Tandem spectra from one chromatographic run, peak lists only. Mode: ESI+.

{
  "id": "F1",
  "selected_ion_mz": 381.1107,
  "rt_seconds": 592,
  "masses": [106.952, 115.071, 176.064, 177.033, 193.095, 199.905, 230.064, 261.164, 290.184, 338.107, 338.339, 367.275, 379.208, 381.116],
  "heights": [752, 740, 505, 588, 505, 529, 752, 611, 588, 694, 517, 576, 752, 999]
}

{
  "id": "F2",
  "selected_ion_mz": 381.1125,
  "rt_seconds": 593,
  "masses": [160.123, 173.099, 173.122, 173.156, 184.889, 195.125, 200.113, 205.090, 218.923, 242.928, 254.144, 312.046, 379.192, 381.111],
  "heights": [369, 424, 388, 327, 394, 327, 357, 375, 327, 339, 327, 327, 448, 999]
}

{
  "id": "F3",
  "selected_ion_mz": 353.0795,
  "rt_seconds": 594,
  "masses": [86.079, 163.075, 172.083, 173.159, 194.143, 211.987, 216.925, 218.923, 221.143, 226.958, 297.150, 351.048, 351.212, 353.081],
  "heights": [257, 241, 233, 241, 237, 245, 540, 389, 241, 439, 241, 260, 731, 999]
}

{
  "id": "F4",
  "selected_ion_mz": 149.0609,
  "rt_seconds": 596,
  "masses": [80.944, 90.973, 91.051, 102.031, 105.032, 107.057, 109.080, 113.967, 123.970, 130.041, 133.076, 138.929, 149.062],
  "heights": [987, 370, 413, 234, 290, 456, 456, 228, 271, 265, 395, 389, 999]
}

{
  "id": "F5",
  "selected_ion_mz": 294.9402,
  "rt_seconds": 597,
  "masses": [90.976, 142.074, 148.086, 158.965, 173.088, 199.099, 212.048, 213.112, 217.156, 226.953, 228.959, 237.137, 269.191, 277.188],
  "heights": [396, 222, 194, 874, 239, 214, 243, 202, 194, 999, 235, 194, 202, 198]
}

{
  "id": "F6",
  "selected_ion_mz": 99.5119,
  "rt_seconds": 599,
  "masses": [79.017, 84.089, 87.004, 88.001, 89.002, 95.081, 97.009, 97.956, 98.005],
  "heights": [336, 141, 999, 458, 263, 302, 838, 273, 317]
}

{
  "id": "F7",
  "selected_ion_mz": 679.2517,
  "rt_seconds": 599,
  "masses": [147.038, 265.165, 276.107, 306.161, 337.105, 338.108, 339.113, 346.703, 365.137, 366.140, 367.140, 609.394, 642.443, 676.462],
  "heights": [27, 28, 28, 28, 582, 135, 41, 32, 999, 185, 40, 31, 36, 30]
}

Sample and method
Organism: Homo sapiens
Acquired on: maXis
Study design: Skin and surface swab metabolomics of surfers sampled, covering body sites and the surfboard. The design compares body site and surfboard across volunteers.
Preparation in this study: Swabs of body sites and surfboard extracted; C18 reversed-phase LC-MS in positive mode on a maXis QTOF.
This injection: material: surfboard surface swab; method: C18 reversed phase, positive mode, maXis
Data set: Surferbiome Ireland
Keywords: surfer, american gut
